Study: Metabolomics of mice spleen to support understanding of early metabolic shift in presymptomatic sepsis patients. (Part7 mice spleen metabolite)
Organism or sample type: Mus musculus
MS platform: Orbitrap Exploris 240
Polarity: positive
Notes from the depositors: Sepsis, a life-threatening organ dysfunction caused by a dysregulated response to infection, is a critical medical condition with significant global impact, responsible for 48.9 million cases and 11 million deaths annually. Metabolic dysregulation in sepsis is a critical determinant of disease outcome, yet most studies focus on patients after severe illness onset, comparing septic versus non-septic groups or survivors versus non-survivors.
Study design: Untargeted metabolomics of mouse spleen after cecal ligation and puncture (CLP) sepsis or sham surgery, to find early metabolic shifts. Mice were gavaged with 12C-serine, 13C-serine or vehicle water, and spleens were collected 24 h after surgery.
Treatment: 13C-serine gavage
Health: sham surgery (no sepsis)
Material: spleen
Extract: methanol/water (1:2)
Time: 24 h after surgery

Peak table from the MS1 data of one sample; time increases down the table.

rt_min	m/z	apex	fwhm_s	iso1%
1.82	235.119	1.0e6	3	12
1.82	405.155	9.1e5	2	-
1.82	693.233	5.7e5	2	-
1.82	353.054	4.8e5	3	-
1.82	694.239	4.3e5	2	-
1.82	522.235	4.0e5	2	-
1.84	347.199	9.5e5	3	36
1.84	290.182	7.6e5	3	10
1.85	204.098	1.8e6	3	8
1.85	80.049	1.8e6	6	-
1.85	187.071	1.3e6	3	7
1.85	159.076	9.3e5	3	7
1.85	170.045	4.3e5	3	-
1.85	226.080	4.2e5	3	7
1.85	145.061	4.0e5	3	-
1.85	348.085	3.8e5	3	-
1.85	180.097	3.4e5	5	-
1.85	186.087	2.8e5	3	-
1.86	231.145	1.2e6	2	20
1.86	540.835	1.1e6	3	62
1.86	199.069	7.0e5	3	-
1.86	317.193	6.6e5	3	13
1.86	461.283	3.8e5	3	-
1.86	360.893	3.6e5	3	-
1.87	265.112	2.6e6	2	12
1.87	287.117	1.0e6	3	13
1.87	122.071	4.3e5	2	-
1.87	234.108	2.9e5	3	-
1.88	289.187	1.2e6	3	13
1.88	222.112	1.0e6	6	-
1.89	207.098	2.8e6	3	11
1.89	245.113	2.0e6	3	10
1.89	255.145	1.1e6	3	11
1.89	189.087	8.6e5	3	-
1.89	180.069	7.0e5	3	-
1.89	256.275	4.1e5	3	-
1.89	74.060	4.1e5	2	-
1.89	185.128	3.9e5	8	23
1.89	262.122	3.7e5	2	-
1.89	120.066	3.3e5	3	-
